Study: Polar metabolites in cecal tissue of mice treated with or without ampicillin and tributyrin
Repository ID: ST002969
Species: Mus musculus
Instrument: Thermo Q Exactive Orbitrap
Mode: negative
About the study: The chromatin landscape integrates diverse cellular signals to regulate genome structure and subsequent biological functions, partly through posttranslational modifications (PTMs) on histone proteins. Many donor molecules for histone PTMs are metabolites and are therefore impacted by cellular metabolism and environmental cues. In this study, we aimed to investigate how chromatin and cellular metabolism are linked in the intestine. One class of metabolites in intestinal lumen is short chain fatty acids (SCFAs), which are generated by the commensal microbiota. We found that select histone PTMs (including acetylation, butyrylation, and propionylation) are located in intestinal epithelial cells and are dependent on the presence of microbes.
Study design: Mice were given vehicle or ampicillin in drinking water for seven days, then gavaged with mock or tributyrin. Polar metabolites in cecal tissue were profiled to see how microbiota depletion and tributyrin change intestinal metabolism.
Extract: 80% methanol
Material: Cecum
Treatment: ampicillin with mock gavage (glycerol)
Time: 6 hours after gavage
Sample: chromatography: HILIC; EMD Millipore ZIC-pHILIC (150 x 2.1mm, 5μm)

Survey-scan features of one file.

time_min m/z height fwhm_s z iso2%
13.82 94.925 2.1e5 12 - -
13.82 208.934 1.6e5 17 - -
13.82 132.868 1.6e5 29 - -
13.82 347.084 1.6e5 12 1 16
13.82 108.902 9.8e4 13 - -
13.82 229.997 9.5e4 19 - -
13.82 359.048 9.4e4 15 - -
13.82 210.932 7.8e4 12 - -
13.82 341.109 6.8e4 15 - -
13.82 367.105 6.2e4 15 - -
13.82 175.828 6.0e4 13 - -
13.82 333.069 5.6e4 13 - -
13.82 246.057 4.3e4 17 - -
13.82 68.014 3.9e4 13 - -
13.82 326.099 3.9e4 12 - -
13.82 282.033 3.8e4 15 - -
13.82 275.054 3.7e4 15 - -
13.82 164.927 3.3e4 15 - -
13.83 521.173 1.1e5 13 1 4
13.83 509.138 7.8e4 12 1 -
13.83 533.136 5.9e4 13 1 -
13.83 521.121 5.1e4 15 1 37
13.85 80.975 2.5e5 21 - -
13.85 283.030 2.0e5 13 - -
13.85 82.972 1.2e5 21 - -
13.85 228.009 1.1e5 15 - -
13.85 387.114 8.6e4 19 - -
13.85 174.041 5.3e4 23 - -
13.85 136.863 4.8e4 33 - -
13.85 264.054 3.4e4 12 - -
13.86 529.158 7.2e4 19 - -
13.89 226.012 2.8e5 19 - -
13.89 320.092 2.1e5 13 1 -
13.89 181.966 1.5e5 10 - -
13.89 161.009 1.1e5 21 - -
13.89 83.014 9.9e4 52 - -
13.89 154.869 9.7e4 17 - -
13.89 189.004 8.5e4 19 - -
13.89 205.052 7.6e4 13 - -
13.89 183.963 5.8e4 10 - -
13.89 135.895 4.4e4 25 - -
13.89 197.940 4.0e4 10 - -
13.89 449.107 6.3e4 15 - -
13.92 71.014 2.7e5 21 - -
13.92 271.004 2.3e5 12 - -
13.92 78.959 1.9e5 15 - -
13.92 152.872 1.3e5 17 - -
13.92 209.030 1.2e5 63 - -
13.92 158.082 1.1e5 12 - -
13.92 286.978 8.3e4 10 - -
13.92 115.004 7.3e4 27 - -
13.92 214.996 7.0e4 17 - -
13.92 250.093 5.6e4 19 - -
13.92 304.071 4.2e4 10 - -
13.92 280.103 3.8e4 19 - -
13.92 445.107 1.4e5 10 1 10
13.92 537.008 8.9e4 11 1 21
13.92 558.989 5.2e4 8 - -
13.92 543.017 5.0e4 8 - -
13.92 809.018 3.4e4 8 - -
13.92 591.139 3.2e4 8 1 -
13.95 229.001 5.5e4 19 - -
13.95 290.088 3.8e4 8 - -
13.96 521.034 1.7e5 11 - -
13.96 771.063 1.2e5 10 - -
13.96 646.049 7.8e4 10 - -
13.96 787.036 6.3e4 10 - -
13.96 613.051 4.1e4 15 1 10
13.96 662.022 4.0e4 10 - -
13.96 773.060 3.8e4 10 1 -
13.96 523.029 3.3e4 10 1 -
13.98 305.045 1.8e5 23 - -
13.98 281.088 1.6e5 13 1 -
13.98 196.000 1.4e5 54 - -
13.98 134.865 8.9e4 31 - -
13.98 313.056 6.3e4 13 - -
13.98 127.006 4.6e4 8 - -
13.98 379.101 3.6e4 10 - -
13.99 555.137 6.0e4 15 1 -
13.99 538.145 4.9e4 21 - -
14.01 308.098 3.1e5 15 1 -
14.01 294.993 9.6e4 52 - -
14.01 145.052 9.3e4 8 - -
14.01 132.057 8.7e4 11 - -
14.01 107.025 3.6e4 11 - -
14.01 375.108 3.5e4 8 - -
14.02 468.139 1.3e5 19 1 3
14.02 626.062 9.1e4 25 - -
14.02 584.113 3.9e4 15 - -
14.04 160.842 2.6e5 23 - -
14.04 401.130 2.4e5 15 1 -
14.04 72.997 2.4e5 15 - -
14.04 162.839 2.4e5 21 - -
14.04 107.036 2.1e5 19 - -
14.04 201.802 1.7e5 8 - -
14.04 164.836 6.3e4 21 - -
14.04 355.124 5.1e4 17 - -
14.04 433.113 4.3e4 13 - -
14.04 106.981 4.2e4 17 - -
14.08 124.097 3.9e4 11 - -
14.08 244.029 3.3e4 15 - -
14.08 80.965 3.2e4 15 - -
14.08 874.597 4.4e4 17 - -
14.11 72.998 2.3e5 13 - -
14.11 124.052 1.9e5 15 - -
14.11 81.953 7.2e4 17 - -
14.11 111.947 5.9e4 15 - -
14.11 243.037 3.9e4 13 - -
14.11 572.080 2.0e5 13 1 4
14.11 875.097 1.4e5 21 - -
14.11 543.042 4.3e4 15 1 20
14.14 63.962 4.1e4 21 - -
14.14 125.900 3.7e4 8 - -
14.14 96.009 3.6e4 106 - -
14.14 348.087 3.5e4 10 - -
14.15 625.069 6.1e4 25 - -
14.15 793.072 3.5e4 15 1 34
14.17 288.120 2.5e5 13 1 -
14.17 121.030 1.9e5 34 - -
14.17 127.051 1.8e5 17 - -
14.17 138.987 4.4e4 29 - -
14.17 112.017 4.1e4 8 - -
14.17 166.029 3.7e4 17 - -
14.18 559.169 4.2e4 13 1 -
14.20 413.134 5.1e4 15 - -
14.20 320.065 3.9e4 11 - -
14.27 123.902 1.3e5 140 - -
14.27 493.047 4.1e4 19 1 10
14.30 121.030 1.7e5 8 - -
14.30 316.034 1.2e5 19 - -
14.30 59.014 1.1e5 6 - -
14.30 197.055 5.2e4 15 - -
14.30 254.034 4.8e4 33 - -
14.30 211.001 4.3e4 12 - -
14.33 230.013 5.8e4 17 - -
14.33 369.084 3.3e4 12 - -
14.34 521.034 1.7e5 12 1 17
14.34 537.008 7.9e4 12 1 28
14.34 793.045 3.3e4 8 1 30
14.34 809.019 3.3e4 10 1 37
14.36 271.004 3.0e5 14 - -
14.36 286.978 1.1e5 12 - -
14.36 389.072 8.3e4 17 - -
14.36 339.074 3.2e4 15 - -
14.37 558.988 4.5e4 10 1 21
14.37 543.018 4.5e4 10 1 12
14.39 327.087 1.5e5 15 1 -
14.39 269.014 1.5e5 15 - -
14.39 206.030 4.4e4 40 - -
14.39 275.088 4.4e4 15 - -
14.39 228.000 4.3e4 19 - -
14.39 191.037 4.2e4 17 - -
14.39 112.017 3.4e4 42 - -
14.39 217.016 3.2e4 19 - -
14.40 464.108 4.9e4 15 1 -
14.43 112.052 1.9e5 15 - -
14.43 191.995 1.2e5 14 - -
14.43 245.078 1.1e5 12 - -
14.43 205.072 1.1e5 21 - -
14.43 144.006 1.1e5 23 - -
14.43 72.997 8.0e4 10 - -
14.43 125.900 4.0e4 10 - -
14.43 268.018 3.7e4 14 - -
14.43 226.012 3.3e4 15 - -
14.46 113.036 2.9e5 14 - -
14.46 57.034 1.7e5 38 - -
14.46 228.993 1.3e5 17 - -
14.46 254.015 1.2e5 14 - -
14.46 231.098 8.1e4 12 - -
14.46 264.109 7.0e4 14 - -
14.46 170.997 5.8e4 38 - -
14.46 205.035 5.6e4 17 - -
14.46 278.043 5.2e4 10 - -
14.46 172.958 4.0e4 16 - -
14.46 175.061 3.9e4 19 - -
14.46 138.982 3.2e4 14 - -
14.47 525.035 2.6e5 17 1 -
14.49 107.036 1.7e5 12 - -
14.49 114.020 1.3e5 14 - -
14.49 199.033 8.8e4 12 - -
14.49 145.052 7.1e4 12 - -
14.49 95.025 7.0e4 19 - -
14.49 132.057 6.9e4 14 - -
14.49 138.987 6.9e4 16 - -
14.49 161.009 5.6e4 42 - -
14.49 237.062 4.3e4 17 - -
14.49 170.021 4.2e4 16 - -
14.49 236.005 4.0e4 14 - -
14.49 121.052 3.8e4 19 - -
14.49 136.052 3.7e4 48 - -
14.49 65.998 3.6e4 6 - -
14.49 209.067 3.6e4 16 - -
14.49 120.057 3.2e4 31 - -
14.49 198.954 3.2e4 16 - -
14.52 59.014 1.5e5 8 - -
14.52 140.072 7.0e4 87 - -
14.52 179.997 6.0e4 29 - -
14.52 273.028 5.6e4 16 - -
14.52 198.008 4.1e4 23 - -
14.52 133.014 3.3e4 33 - -
